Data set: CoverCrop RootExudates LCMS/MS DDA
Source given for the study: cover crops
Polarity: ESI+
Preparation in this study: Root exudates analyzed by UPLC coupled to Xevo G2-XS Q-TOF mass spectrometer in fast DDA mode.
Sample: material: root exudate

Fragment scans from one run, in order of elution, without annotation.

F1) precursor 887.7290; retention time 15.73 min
ABUNDANT, above 30% of base peak: 887.737. LESS ABUNDANT, 10-30%: 625.765. LOW ABUNDANCE, below 10%: 139.069, 403.187, 438.206, 617.518, 659.903, 694.485, 785.034, 846.994.

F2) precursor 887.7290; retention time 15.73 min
ABUNDANT, above 30% of base peak: 887.729. LOW ABUNDANCE, below 10%: 165.094, 442.313, 467.111, 485.211, 625.177, 764.943, 806.988, 855.129, 871.277.

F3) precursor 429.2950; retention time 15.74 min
ABUNDANT, above 30% of base peak: 124.958, 167.114, 193.106, 207.039, 227.036, 250.169, 259.132, 357.157, 382.303.

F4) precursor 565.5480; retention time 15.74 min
ABUNDANT, above 30% of base peak: 282.279, 310.309, 327.340. LESS ABUNDANT, 10-30%: 211.099, 281.297, 299.300, 299.311, 309.330. LOW ABUNDANCE, below 10%: 281.278, 367.123.

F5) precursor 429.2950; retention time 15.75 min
ABUNDANT, above 30% of base peak: 142.164, 235.099, 287.164, 304.117, 329.101, 370.233, 411.367. LESS ABUNDANT, 10-30%: 255.030.

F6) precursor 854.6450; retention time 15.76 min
ABUNDANT, above 30% of base peak: 854.632. LESS ABUNDANT, 10-30%: 365.990. LOW ABUNDANCE, below 10%: 242.929, 245.075, 302.010, 452.123, 567.254, 570.860, 573.489, 718.871.

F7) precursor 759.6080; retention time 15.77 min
ABUNDANT, above 30% of base peak: 759.597, 759.617. LOW ABUNDANCE, below 10%: 147.070, 391.214, 399.093, 429.110, 430.088, 440.261, 596.481, 738.000.

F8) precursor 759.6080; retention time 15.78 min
ABUNDANT, above 30% of base peak: 759.611. LOW ABUNDANCE, below 10%: 133.094, 208.024, 281.047, 281.057, 385.184, 439.217, 675.124, 685.463, 724.690.

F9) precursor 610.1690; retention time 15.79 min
ABUNDANT, above 30% of base peak: 355.069. LESS ABUNDANT, 10-30%: 221.088, 281.049, 282.061, 356.069, 356.084, 415.064. LOW ABUNDANCE, below 10%: 170.027, 415.027, 415.040.

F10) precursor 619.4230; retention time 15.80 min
ABUNDANT, above 30% of base peak: 619.415. LESS ABUNDANT, 10-30%: 133.087, 133.093, 217.078, 323.083, 399.164, 575.438, 607.694, 609.722.

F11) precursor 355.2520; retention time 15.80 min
ABUNDANT, above 30% of base peak: 89.049, 90.977, 135.050, 154.050, 163.080, 227.092, 251.141, 271.205, 296.129, 296.187.

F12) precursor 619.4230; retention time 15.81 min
ABUNDANT, above 30% of base peak: 274.155, 349.216, 441.033, 538.958.
